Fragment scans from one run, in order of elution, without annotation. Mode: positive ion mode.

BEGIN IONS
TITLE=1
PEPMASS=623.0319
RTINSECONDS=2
289.943 82
331.953 152
351.961 92
393.970 220
413.976 147
415.971 151
455.985 211
457.982 65
475.992 229
477.989 400
540.006 999
541.009 124
558.017 303
623.033 922
END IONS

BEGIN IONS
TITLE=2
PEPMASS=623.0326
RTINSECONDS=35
329.956 65
331.953 127
351.962 94
393.970 217
413.975 168
415.974 141
455.987 201
457.984 74
475.994 225
477.986 398
540.007 999
541.009 117
558.017 380
623.033 931
END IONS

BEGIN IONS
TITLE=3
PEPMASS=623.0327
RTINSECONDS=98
289.943 79
331.953 117
351.959 101
393.969 247
413.975 168
415.971 151
455.986 220
457.983 60
475.996 273
477.990 420
540.007 999
541.008 118
558.018 342
623.032 950
END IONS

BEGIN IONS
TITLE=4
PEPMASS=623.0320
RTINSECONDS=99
289.942 80
331.952 121
351.960 114
393.968 205
413.976 152
415.971 146
455.985 191
457.984 59
475.995 264
477.988 404
540.006 999
541.008 134
558.018 338
623.032 952
END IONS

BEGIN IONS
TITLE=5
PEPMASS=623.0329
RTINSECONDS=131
289.941 86
331.953 154
351.958 84
393.970 281
413.976 160
415.972 150
455.987 237
457.984 78
475.993 256
477.991 442
540.006 999
541.008 121
558.015 337
623.032 912
END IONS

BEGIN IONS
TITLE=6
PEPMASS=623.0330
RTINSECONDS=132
289.943 86
331.955 158
351.959 83
393.970 251
413.977 147
415.972 138
455.985 223
457.984 60
475.993 241
477.988 406
540.007 999
541.009 129
558.015 352
623.031 871
END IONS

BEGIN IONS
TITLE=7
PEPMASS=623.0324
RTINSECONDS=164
289.942 95
331.954 156
351.957 93
393.969 231
413.975 164
415.971 156
455.987 226
457.980 68
475.996 231
477.988 390
540.006 999
541.010 111
558.018 334
623.031 892
END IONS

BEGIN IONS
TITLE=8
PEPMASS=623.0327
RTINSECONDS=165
287.947 68
289.944 92
331.956 120
351.959 86
393.972 210
413.977 142
415.969 137
455.985 196
475.994 248
477.990 411
540.006 999
541.009 109
558.017 379
623.032 889
END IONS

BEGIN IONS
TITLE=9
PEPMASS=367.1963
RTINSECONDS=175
95.044 57
106.067 46
107.043 42
133.096 42
181.087 999
182.058 53
182.094 127
185.102 58
216.080 42
238.106 70
263.101 53
301.115 78
339.176 43
367.197 128
END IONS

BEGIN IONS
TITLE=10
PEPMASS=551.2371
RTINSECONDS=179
151.090 12
315.057 14
315.092 36
315.147 156
316.151 33
359.170 19
360.175 31
361.182 23
375.098 34
375.202 999
376.137 23
376.205 247
377.185 41
551.230 29
END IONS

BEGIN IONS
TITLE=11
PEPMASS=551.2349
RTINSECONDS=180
151.039 54
267.104 43
281.079 45
315.141 276
348.154 75
375.120 83
375.203 999
376.137 73
376.208 310
376.975 59
377.215 60
415.092 44
453.165 44
551.230 115
END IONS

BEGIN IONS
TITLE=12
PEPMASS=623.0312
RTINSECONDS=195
289.944 79
331.953 133
351.958 93
393.972 251
413.976 162
415.970 134
455.987 203
457.983 83
475.993 263
477.988 400
540.007 999
541.007 141
558.017 351
623.032 885
END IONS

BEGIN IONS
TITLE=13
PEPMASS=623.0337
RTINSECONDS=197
289.944 74
331.953 117
351.961 106
393.971 230
413.979 168
415.974 154
455.988 216
457.986 73
475.996 245
477.988 405
540.005 999
541.003 112
558.018 329
623.032 879
END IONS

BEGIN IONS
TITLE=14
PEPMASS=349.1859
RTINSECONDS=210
231.087 192
242.077 60
243.087 719
244.090 228
257.103 196
258.107 98
259.080 999
260.080 207
273.096 79
274.105 407
275.103 60
288.116 42
289.129 217
349.189 38
END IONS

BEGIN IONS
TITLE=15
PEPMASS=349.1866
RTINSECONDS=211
215.094 77
216.064 65
231.084 145
243.087 711
244.085 165
257.103 159
258.106 61
259.082 999
260.091 144
273.098 111
274.062 70
274.105 346
275.110 53
289.129 157
END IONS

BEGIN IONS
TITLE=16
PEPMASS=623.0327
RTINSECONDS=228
289.944 86
331.954 123
351.957 93
393.970 206
413.976 112
415.973 137
455.989 180
457.981 73
475.993 239
477.989 410
540.006 992
541.007 128
558.016 302
623.033 999
END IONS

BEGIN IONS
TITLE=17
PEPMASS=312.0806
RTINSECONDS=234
182.096 111
186.086 84
199.087 109
199.124 140
210.090 90
211.084 82
212.093 153
226.108 153
227.117 999
240.093 105
241.134 134
255.110 930
269.122 204
287.141 227
END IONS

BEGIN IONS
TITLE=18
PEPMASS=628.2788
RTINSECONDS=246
148.003 72
558.265 48
569.250 40
572.208 48
587.247 47
590.248 44
592.295 59
595.247 41
605.263 54
608.253 89
610.261 57
610.308 39
626.262 999
628.282 473
END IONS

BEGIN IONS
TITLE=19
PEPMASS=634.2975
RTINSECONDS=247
185.123 49
227.094 60
260.091 51
271.114 49
560.268 57
576.259 57
578.256 79
608.252 71
610.217 53
626.257 146
631.306 57
632.123 51
632.283 999
634.301 882
END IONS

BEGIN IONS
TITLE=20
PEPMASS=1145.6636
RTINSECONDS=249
502.297 643
503.300 208
518.293 102
520.308 261
521.313 81
536.304 660
537.307 211
538.313 177
554.314 999
555.318 319
556.322 212
572.325 284
573.326 90
574.334 98
END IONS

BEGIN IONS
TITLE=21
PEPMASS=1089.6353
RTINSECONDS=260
377.280 127
462.265 371
463.276 103
502.297 999
503.299 369
516.297 109
520.310 914
521.311 324
538.319 609
539.321 248
556.331 545
557.334 156
574.340 272
575.337 140
END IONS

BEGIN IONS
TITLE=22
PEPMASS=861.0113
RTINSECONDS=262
377.282 103
502.298 999
503.300 327
504.300 108
520.308 944
521.312 293
522.310 83
538.319 706
539.322 224
540.320 68
556.329 657
557.333 214
574.339 432
575.343 146
END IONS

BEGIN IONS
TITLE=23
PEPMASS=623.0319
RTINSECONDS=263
289.944 60
331.952 107
351.956 57
393.970 209
413.975 140
415.973 134
455.986 189
457.983 63
475.994 226
477.989 406
540.006 981
541.007 122
558.017 342
623.031 999
END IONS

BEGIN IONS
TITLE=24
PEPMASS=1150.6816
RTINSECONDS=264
502.297 999
503.301 354
504.299 105
520.308 951
521.310 345
522.311 111
538.318 803
539.321 311
540.321 98
556.329 860
557.333 322
558.331 109
574.339 565
575.345 205
END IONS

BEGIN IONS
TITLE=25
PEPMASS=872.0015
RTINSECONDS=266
502.297 540
503.300 179
520.308 494
521.309 180
538.319 370
539.322 115
556.329 342
557.332 95
574.340 170
578.310 232
579.316 91
596.322 999
597.325 326
598.329 102
END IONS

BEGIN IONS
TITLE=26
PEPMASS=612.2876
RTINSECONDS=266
148.001 29
524.288 18
542.286 13
558.205 12
558.268 15
560.296 21
576.264 46
578.316 14
592.227 15
594.271 46
595.288 25
596.277 14
610.258 22
612.286 999
END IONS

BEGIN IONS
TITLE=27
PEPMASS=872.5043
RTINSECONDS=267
447.270 999
448.275 296
465.275 57
502.298 300
503.303 144
520.311 320
521.314 136
538.320 149
539.323 77
556.330 152
574.345 65
578.311 143
596.325 448
597.330 158
END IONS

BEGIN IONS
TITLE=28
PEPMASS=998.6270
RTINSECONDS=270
377.268 80
420.219 67
502.297 963
503.297 347
504.301 94
520.308 999
521.311 301
522.306 111
538.321 494
539.331 136
540.325 60
556.325 273
557.335 80
574.342 149
END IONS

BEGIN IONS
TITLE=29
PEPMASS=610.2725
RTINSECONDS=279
148.003 288
269.127 95
524.283 96
556.192 80
556.249 124
558.254 84
576.267 145
578.311 76
585.203 94
592.202 89
592.252 130
593.252 116
594.280 210
610.278 999
END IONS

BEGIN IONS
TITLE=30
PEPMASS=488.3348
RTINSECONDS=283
109.104 16
142.122 14
151.075 15
158.091 17
175.138 14
199.145 14
232.121 14
254.197 15
271.111 15
315.019 15
327.099 14
391.330 14
486.275 21
488.334 999
END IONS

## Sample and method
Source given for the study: animalia
Instrument: maXis
Preparation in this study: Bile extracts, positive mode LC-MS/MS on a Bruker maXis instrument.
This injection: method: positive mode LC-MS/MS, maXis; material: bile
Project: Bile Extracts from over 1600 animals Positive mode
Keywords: Bile Acids, Animals, Bile Salts
